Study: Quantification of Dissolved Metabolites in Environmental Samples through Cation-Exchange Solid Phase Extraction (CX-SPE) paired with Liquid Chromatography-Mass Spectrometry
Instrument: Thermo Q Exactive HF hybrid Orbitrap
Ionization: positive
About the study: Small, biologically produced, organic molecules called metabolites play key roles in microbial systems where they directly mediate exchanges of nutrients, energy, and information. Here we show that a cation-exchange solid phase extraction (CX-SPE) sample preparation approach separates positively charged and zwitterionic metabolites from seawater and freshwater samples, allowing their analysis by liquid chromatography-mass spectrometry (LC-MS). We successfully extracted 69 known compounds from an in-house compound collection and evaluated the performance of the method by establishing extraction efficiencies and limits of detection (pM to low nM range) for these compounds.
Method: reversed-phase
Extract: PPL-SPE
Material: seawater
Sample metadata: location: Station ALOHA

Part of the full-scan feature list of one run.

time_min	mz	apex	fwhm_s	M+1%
0.63	139.527	4.1e6	2	-
0.63	159.560	4.1e6	2	-
0.63	244.024	3.7e6	1	-
0.63	158.027	3.3e6	2	-
0.63	171.035	2.5e6	2	-
0.63	172.957	2.5e6	2	-
0.63	132.004	2.5e6	2	-
0.63	269.011	2.5e6	1	-
0.63	103.051	2.3e6	1	-
0.63	332.955	2.2e6	2	-
0.63	263.050	2.0e6	1	-
0.63	216.550	1.9e6	1	-
0.63	171.006	1.8e6	2	-
0.63	218.975	1.8e6	1	-
0.63	266.101	1.7e6	1	-
0.63	311.999	1.7e6	1	-
0.63	425.979	1.6e6	1	-
0.63	237.021	1.4e6	2	-
0.63	154.990	1.3e6	2	-
0.63	384.953	1.3e6	1	-
0.63	260.001	1.3e6	1	-
0.63	221.023	1.2e6	1	-
0.63	113.964	8.1e5	2	-
0.63	325.089	7.2e5	1	-
0.63	91.028	6.2e5	1	-
0.63	254.987	4.6e7	2	21
0.63	192.062	4.6e7	1	7
0.63	141.051	4.3e7	1	11
0.63	128.019	4.2e7	2	-
0.63	242.000	2.1e7	1	-
0.63	208.039	1.2e7	1	-
0.63	143.997	8.7e6	2	-
0.63	169.046	8.4e6	1	-
0.63	270.965	6.3e6	2	-
0.63	193.063	4.9e6	1	-
0.63	258.982	4.6e6	1	-
0.63	316.978	4.0e6	2	20
0.63	303.076	2.5e6	1	-
0.63	272.962	2.4e6	1	-
0.63	222.541	2.1e6	1	-
0.63	185.031	1.9e6	1	-
0.63	176.013	1.3e6	1	-
0.63	146.030	1.2e6	2	-
0.63	122.020	1.0e6	1	-
0.64	182.033	5.3e7	2	5
0.64	141.006	5.2e7	2	12
0.64	244.958	1.8e7	2	21
0.64	159.017	1.7e7	2	13
0.64	183.034	6.5e6	2	-
0.64	248.953	5.3e6	1	-
0.64	117.991	4.9e6	2	14
0.64	260.936	4.8e6	1	-
0.64	233.960	4.3e6	1	-
0.64	99.980	4.3e6	2	-
0.64	262.933	3.9e6	1	-
0.64	156.984	2.5e6	2	-
0.64	145.001	2.2e6	2	-
0.64	186.028	2.2e6	2	-
0.64	354.089	1.7e6	2	-
0.64	235.957	1.6e6	1	-
0.64	229.938	1.3e6	1	-
0.64	229.958	1.3e6	2	-
0.64	247.949	9.2e5	2	-
0.64	301.962	8.4e5	1	-
0.64	115.958	8.0e5	2	-
0.64	251.940	2.0e6	1	-
0.64	136.001	1.2e6	2	-
0.64	338.960	9.6e5	2	-
0.64	271.919	7.5e5	2	-
0.64	277.953	6.3e5	1	-
0.64	228.924	5.9e5	1	-
0.65	294.885	1.6e6	2	-
0.65	304.914	1.3e6	2	-
0.65	167.967	1.3e6	2	-
0.65	268.872	1.1e6	2	-
0.65	292.888	1.0e6	2	-
0.65	278.901	9.6e5	2	-
0.65	302.917	8.7e5	2	-
0.65	183.945	8.4e5	2	-
0.65	336.859	7.9e5	1	-
0.65	310.862	7.5e5	1	-
0.65	252.887	6.7e5	2	-
0.65	290.848	6.2e5	2	-
0.65	337.823	5.9e5	1	-
0.65	198.965	3.3e6	2	12
0.65	217.894	2.9e6	2	9
0.65	157.939	2.4e6	2	-
0.65	174.871	2.2e6	2	-
0.65	159.936	1.6e6	2	-
0.65	311.817	1.6e6	2	-
0.65	242.858	1.5e6	2	-
0.65	184.899	1.4e6	2	-
0.65	173.916	1.2e6	2	-
0.65	313.814	1.1e6	2	-
0.65	321.846	1.1e6	2	-
0.65	398.734	1.0e6	2	-
0.65	231.875	9.9e5	2	-
0.65	328.749	9.8e5	2	-
0.65	396.737	9.8e5	2	-
0.65	186.897	9.2e5	2	-
0.65	330.746	9.0e5	2	-
0.65	319.849	7.7e5	2	-
0.65	214.943	7.6e5	2	-
0.65	175.913	7.6e5	2	-
0.65	338.778	7.6e5	2	-
0.65	200.877	7.0e5	2	-
0.65	340.775	7.0e5	2	-
0.65	323.843	6.9e5	2	-
0.65	246.852	6.8e5	2	-
0.65	309.820	6.8e5	2	-
0.65	512.654	6.1e5	2	-
0.65	225.926	5.7e5	2	-
0.66	292.785	7.1e6	3	12
0.66	234.826	4.2e6	3	11
0.66	232.829	2.9e6	3	12
0.66	302.814	2.5e6	2	-
0.66	176.868	2.4e6	2	-
0.66	215.897	2.2e6	2	13
0.66	360.772	2.0e6	2	-
0.66	296.779	2.0e6	3	-
0.66	273.856	2.0e6	2	-
0.66	300.817	1.8e6	2	-
0.66	418.731	1.7e6	3	-
0.66	277.850	1.6e6	2	-
0.66	362.769	1.6e6	2	-
0.66	420.728	1.5e6	3	-
0.66	250.804	1.4e6	3	-
0.66	304.811	1.4e6	2	-
0.66	308.763	1.4e6	3	-
0.66	358.775	1.2e6	2	-
0.66	248.807	1.1e6	2	-
0.66	190.848	1.1e6	2	-
0.66	175.949	1.0e6	3	-
0.66	178.865	9.4e5	2	-
0.66	192.845	8.9e5	2	-
0.66	536.646	8.4e5	3	-
0.66	177.946	8.2e5	2	-
0.66	252.801	7.4e5	2	-
0.66	422.725	7.3e5	3	-
0.66	514.651	6.6e5	2	-
0.66	312.843	6.5e5	2	-
0.66	238.820	6.2e5	2	-
0.66	310.845	6.1e5	3	-
0.66	364.767	6.0e5	2	-
0.66	350.744	5.9e6	2	10
0.66	290.788	4.0e6	3	12
0.66	408.702	3.5e6	3	11
0.66	275.853	2.9e6	2	-
0.66	348.746	2.8e6	2	11
0.66	354.738	2.6e6	2	-
0.66	412.696	2.2e6	3	-
0.66	478.687	1.3e6	3	-
0.66	476.690	1.2e6	3	-
0.66	233.872	1.0e6	2	-
0.66	310.760	9.5e5	2	-
0.66	366.722	8.6e5	3	-
0.66	424.680	8.6e5	3	-
0.66	306.766	8.6e5	2	-
0.66	416.734	8.3e5	3	-
0.66	368.719	8.2e5	2	-
0.66	542.593	8.1e5	2	-
0.66	480.684	7.9e5	2	-
0.66	414.693	7.7e5	3	-
0.66	594.604	7.6e5	3	-
0.66	534.648	7.5e5	2	-
0.66	291.830	7.2e5	3	-
0.66	482.638	7.1e5	3	-
0.66	356.734	7.0e5	3	-
0.66	592.607	6.8e5	3	-
0.66	596.601	6.2e5	2	-
0.66	252.837	6.2e5	2	-
0.66	192.881	6.1e5	3	-
0.66	194.878	6.0e5	3	-
0.67	468.658	2.8e6	3	12
0.67	526.617	2.7e6	3	-
0.67	466.661	2.2e6	3	12
0.67	524.620	1.8e6	3	-
0.67	406.705	1.5e6	3	-
0.67	586.572	1.4e6	2	-
0.67	642.534	1.1e6	2	-
0.67	392.717	9.2e5	2	-
0.67	426.677	8.6e5	3	-
0.67	464.664	8.4e5	3	-
0.67	484.635	7.9e5	3	-
0.67	544.590	6.8e5	2	-
0.67	652.563	6.1e5	2	-
0.67	698.495	5.8e5	2	-
0.67	528.614	2.1e6	3	15
0.67	584.575	1.5e6	3	-
0.67	702.489	1.4e6	2	-
0.67	582.578	1.1e6	3	-
0.67	644.531	1.0e6	2	-
0.67	390.720	8.9e5	2	-
0.67	588.569	8.2e5	2	-
0.67	640.537	8.1e5	2	-
0.67	472.652	7.9e5	3	-
0.67	646.528	7.8e5	2	-
0.67	393.716	6.6e5	2	-
0.67	600.552	6.4e5	2	-
0.67	540.596	6.1e5	2	-
0.68	700.492	1.2e6	2	-
0.68	704.487	1.1e6	2	-
0.68	391.718	1.1e6	2	-
0.68	142.901	1.1e6	3	-
0.68	214.836	8.6e5	3	-
0.68	706.483	6.6e5	2	-
0.68	522.623	5.8e5	2	-
0.68	256.821	2.4e7	3	-
0.68	254.824	1.8e7	3	-
0.68	314.779	1.8e7	2	-
0.68	372.738	1.4e7	2	-
0.68	430.697	1.2e7	2	-
0.68	196.865	1.2e7	3	-
0.68	316.776	1.2e7	2	-
0.68	198.862	1.2e7	3	-
0.68	258.818	1.2e7	3	-
0.68	374.735	1.1e7	2	-
0.68	432.694	1.1e7	2	-
0.68	312.782	1.1e7	3	-
0.68	138.906	9.7e6	3	-
0.68	490.652	8.3e6	2	-
0.68	488.655	7.6e6	2	-
0.68	370.741	7.3e6	2	-
0.68	140.903	6.8e6	3	-
0.68	548.611	5.7e6	2	-
0.68	434.691	5.7e6	2	-
0.68	492.649	5.1e6	2	-
0.68	428.700	5.1e6	2	-
0.68	376.732	4.9e6	2	-
0.68	606.570	4.9e6	2	-
0.68	96.922	4.4e6	3	-
0.68	546.614	4.4e6	2	-
0.68	608.567	4.4e6	2	-
0.68	550.608	4.3e6	2	-
0.68	318.773	3.9e6	2	-
0.68	200.859	3.8e6	3	-
0.68	604.573	3.5e6	2	-
0.68	782.442	3.0e6	2	-
0.68	272.795	2.9e6	2	-
0.68	486.658	2.8e6	2	-
0.68	664.528	2.8e6	2	-
0.68	260.815	2.4e6	3	-
0.68	388.712	2.4e6	2	-
0.68	784.439	2.4e6	2	-
0.68	610.564	2.3e6	2	-
0.68	330.753	2.1e6	2	-
0.68	552.605	2.1e6	2	-
0.68	448.668	2.0e6	2	-
0.68	436.688	2.0e6	2	-
0.68	390.709	2.0e6	2	-
0.68	270.798	2.0e6	2	-
0.68	494.646	2.0e6	2	-
0.68	668.522	1.7e6	2	-
0.68	506.627	1.7e6	2	-
0.68	544.617	1.6e6	2	-
0.68	332.750	1.6e6	2	-
0.68	724.484	1.5e6	2	-
0.68	98.919	1.5e6	3	-
0.68	722.487	1.5e6	2	-
0.68	564.585	1.4e6	2	-
0.68	504.630	1.4e6	2	-
0.68	378.729	1.3e6	2	-
0.68	386.715	1.3e6	2	-
0.68	786.437	1.2e6	2	-
0.68	602.576	1.1e6	2	-
0.68	566.583	1.1e6	2	-
0.68	508.624	1.1e6	2	-
0.68	624.541	9.7e5	2	-
0.68	444.674	9.1e5	2	-
0.68	212.839	8.8e5	3	-
0.68	670.519	8.8e5	2	-
0.68	612.561	8.8e5	2	-
0.68	840.401	7.6e5	2	-
0.68	788.433	7.5e5	2	-
0.68	796.419	7.3e5	2	-
0.68	620.547	7.0e5	2	-
0.68	765.510	6.7e5	2	-
0.68	838.404	6.7e5	2	-
0.69	666.525	2.9e6	2	-
0.69	780.445	2.2e6	2	-
0.69	446.671	2.1e6	2	-
0.69	662.531	1.7e6	2	-
0.69	778.448	1.4e6	2	-
0.69	274.792	1.3e6	2	-
0.69	328.756	1.2e6	2	-
0.69	622.544	1.1e6	2	-
0.69	562.588	1.1e6	2	-
0.69	726.481	1.0e6	2	-
0.69	798.416	1.0e6	2	-
0.69	450.665	9.9e5	2	-
0.69	392.706	9.5e5	2	-
0.69	476.644	9.1e5	2	-
0.69	680.502	8.8e5	2	-
0.69	534.603	8.7e5	2	-
0.69	416.688	8.5e5	2	-
0.69	474.647	7.7e5	2	-
0.69	720.490	7.7e5	2	-
0.69	532.607	7.1e5	3	-
0.69	682.499	7.0e5	2	-
0.69	554.602	6.7e5	2	-
0.69	842.397	6.5e5	2	-
0.69	800.413	6.3e5	2	-
0.69	626.538	6.1e5	2	-
0.69	277.098	3.2e6	5	-
0.69	126.895	1.6e6	3	-
0.69	558.640	1.5e6	3	-
0.69	556.643	1.5e6	2	-
0.69	124.897	1.4e6	3	-
0.69	616.598	1.1e6	2	-
0.69	358.729	1.0e6	2	-
0.69	360.726	9.7e5	2	-
0.69	300.771	9.7e5	2	-
0.69	418.685	9.0e5	2	-
0.69	618.595	8.3e5	2	-
0.69	674.557	6.9e5	3	-
0.69	676.554	6.7e5	2	-
0.69	732.515	6.4e5	2	-
0.69	536.600	6.0e5	2	-
0.69	478.641	5.9e5	2	-
0.69	242.812	5.7e5	2	-
0.70	236.072	2.0e7	5	10
0.70	206.894	9.2e6	3	-
0.70	208.891	6.0e6	3	-
0.70	324.808	4.8e6	3	-
0.70	266.850	4.7e6	2	-
0.70	382.767	4.5e6	3	-
0.70	322.811	3.6e6	3	-
0.70	440.725	3.2e6	3	-
0.70	384.764	2.8e6	3	-
0.70	380.770	2.6e6	3	-
0.70	442.723	2.5e6	3	-
0.70	326.805	2.2e6	3	-
0.70	498.684	2.0e6	3	-
0.70	500.681	1.9e6	3	-
0.70	268.847	1.6e6	2	-
0.70	438.728	1.5e6	2	-
0.70	502.678	1.1e6	3	-
0.70	444.720	1.0e6	3	-
0.70	560.637	9.5e5	3	-
0.70	210.888	9.4e5	3	-
0.70	496.687	9.3e5	3	-
0.70	568.669	9.1e5	2	-
0.70	386.761	8.7e5	3	-
0.70	614.601	8.0e5	3	-
0.70	157.170	8.0e5	2	-
0.70	222.868	7.9e5	3	-
0.70	626.627	7.0e5	1	-
0.70	624.630	6.3e5	2	-
0.70	398.741	6.2e5	3	-
0.70	216.923	1.2e7	1	-
0.70	264.852	4.7e6	2	-
0.70	218.920	3.9e6	1	-
0.70	185.042	3.4e6	4	5
0.70	90.977	3.2e6	1	-
0.70	226.951	2.9e6	1	-
0.70	392.795	2.4e6	2	-
0.70	158.964	2.2e6	1	-
0.70	332.840	2.0e6	1	-
0.70	334.837	1.9e6	1	-
0.70	390.798	1.9e6	2	-
0.70	274.881	1.8e6	1	-
0.70	450.754	1.7e6	2	-
0.70	508.713	1.3e6	2	-
0.70	276.878	1.3e6	1	-
0.70	394.793	1.2e6	1	-
0.70	510.710	1.1e6	2	-
0.70	148.935	1.1e6	2	-
0.70	400.827	1.1e6	1	-
0.70	342.869	1.1e6	1	-
0.70	452.751	1.1e6	2	-
0.70	402.824	1.1e6	1	-
0.70	448.757	1.1e6	2	-
0.70	185.115	9.9e5	5	-
0.70	566.672	8.8e5	2	-
0.70	252.045	8.6e5	4	-
0.70	460.783	8.6e5	1	-
0.70	518.742	7.4e5	1	-
0.70	344.866	7.3e5	1	-
0.70	506.716	7.1e5	1	-
0.70	232.897	6.8e5	1	-
0.70	458.786	6.7e5	1	-
0.70	157.047	6.2e5	3	-
0.70	336.834	6.1e5	1	-
0.72	377.146	2.6e6	3	-
0.72	95.019	1.1e6	6	-
0.72	280.838	1.1e6	6	-
0.72	338.796	7.1e5	6	-
0.72	398.752	5.9e5	6	-
0.73	164.921	6.6e6	5	-
0.73	93.022	3.0e6	7	-
0.73	222.879	1.8e6	6	-
0.73	340.793	7.6e5	6	-
0.73	435.104	7.3e5	3	-
0.73	224.876	6.0e5	5	-
0.73	269.125	2.2e6	2	8
0.73	135.066	1.1e6	2	-
0.73	282.835	7.3e5	6	-
0.74	158.027	5.3e6	187	7
0.74	214.090	9.8e7	210	11
0.74	102.092	2.2e6	10	6
